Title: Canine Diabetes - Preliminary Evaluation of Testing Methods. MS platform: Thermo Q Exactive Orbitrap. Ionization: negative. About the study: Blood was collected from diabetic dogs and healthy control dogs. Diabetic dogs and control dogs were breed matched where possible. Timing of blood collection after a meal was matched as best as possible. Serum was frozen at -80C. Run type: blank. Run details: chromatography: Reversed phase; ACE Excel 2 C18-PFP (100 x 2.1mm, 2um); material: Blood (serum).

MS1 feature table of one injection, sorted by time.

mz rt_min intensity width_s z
98.024 8.45 8.3e4 13 -
304.914 8.46 1.6e5 52 -
378.918 8.46 4.6e4 23 -
187.098 8.46 5.6e4 7 -
176.952 8.46 4.2e4 52 -
238.932 8.47 4.0e4 51 -
234.911 8.47 3.6e4 51 -
146.966 8.48 7.8e4 32 -
293.079 8.48 3.5e4 2 -
481.265 8.49 5.0e4 2 1
273.098 8.49 3.3e4 2 -
126.881 8.49 1.3e5 1 -
128.878 8.49 7.7e4 1 -
147.033 8.49 4.8e4 2 -
471.237 8.49 3.7e4 1 -
170.871 8.50 2.5e5 1 -
172.868 8.50 1.4e5 1 -
158.847 8.50 1.4e5 1 -
166.833 8.50 6.1e4 1 -
146.025 8.50 4.0e4 3 -
161.842 8.50 4.2e4 1 -
174.828 8.50 3.6e4 1 -
384.023 8.50 2.3e5 3 1
352.041 8.50 4.5e4 3 -
314.021 8.50 4.0e4 3 -
294.057 8.50 3.4e4 2 -
509.136 8.51 1.7e5 2 1
344.059 8.51 1.2e5 2 -
736.209 8.51 1.1e5 2 1
241.961 8.51 1.0e5 2 -
332.008 8.51 7.0e4 3 -
465.173 8.51 6.7e4 1 -
531.118 8.51 5.2e4 2 -
317.060 8.51 4.0e4 2 -
362.041 8.51 2.0e5 2 1
549.125 8.51 1.4e5 2 1
742.227 8.51 9.7e4 1 1
503.120 8.51 9.6e4 2 -
306.007 8.51 6.7e4 3 -
159.007 8.51 5.9e4 2 -
132.030 8.51 4.7e4 2 -
452.010 8.51 4.6e4 3 -
71.013 8.51 2.1e5 2 -
525.101 8.51 1.2e5 2 1
231.709 8.51 7.8e4 1 -
758.190 8.51 5.8e4 1 -
352.012 8.51 5.0e4 2 -
357.954 8.51 4.4e4 1 -
257.934 8.52 2.2e5 2 1
232.450 8.52 9.1e4 1 -
390.039 8.52 6.7e4 3 -
330.059 8.52 6.2e4 2 -
323.056 8.52 5.6e4 3 -
399.995 8.52 5.6e4 3 -
247.906 8.52 5.1e4 2 -
445.993 8.52 4.8e4 3 -
296.053 8.52 4.0e4 2 -
359.952 8.52 3.5e4 2 -
292.038 8.52 1.4e5 3 -
93.007 8.52 9.9e4 6 -
312.024 8.52 9.4e4 3 -
291.044 8.52 6.2e4 2 -
373.993 8.52 3.7e4 3 -
126.881 8.53 1.2e5 1 -
170.833 8.53 9.1e4 2 -
82.971 8.53 7.8e4 73 -
172.831 8.53 7.6e4 2 -
168.836 8.53 7.0e4 1 -
166.833 8.53 5.7e4 1 -
161.842 8.53 4.6e4 2 -
92.928 8.53 4.5e4 1 -
187.861 8.53 4.3e4 1 -
170.871 8.53 2.4e5 1 -
172.868 8.53 1.5e5 1 -
128.878 8.53 9.6e4 1 -
167.035 8.53 5.3e4 2 1
361.223 8.53 1.7e5 2 1
230.956 8.53 5.7e4 26 -
72.993 8.54 3.8e4 23 -
92.974 8.54 4.0e4 9 -
92.928 8.55 6.7e4 3 -
257.034 8.56 1.2e5 2 1
263.051 8.56 6.1e4 3 1
96.960 8.56 5.3e4 11 -
325.022 8.56 3.7e4 2 -
329.160 8.56 3.6e4 2 -
365.137 8.56 3.2e4 2 1
84.990 8.58 3.5e4 86 -
181.014 8.59 3.3e4 2 -
317.124 8.60 5.5e4 2 1
307.095 8.60 4.3e4 2 1
92.974 8.60 3.8e4 1 -
238.932 8.61 4.4e4 87 -
156.895 8.61 4.2e4 87 -
226.928 8.61 4.1e4 87 -
93.007 8.62 9.0e4 4 -
187.097 8.62 7.1e4 3 -
175.097 8.62 9.6e4 10 -
209.045 8.63 3.2e5 2 1
98.024 8.63 7.5e4 2 -
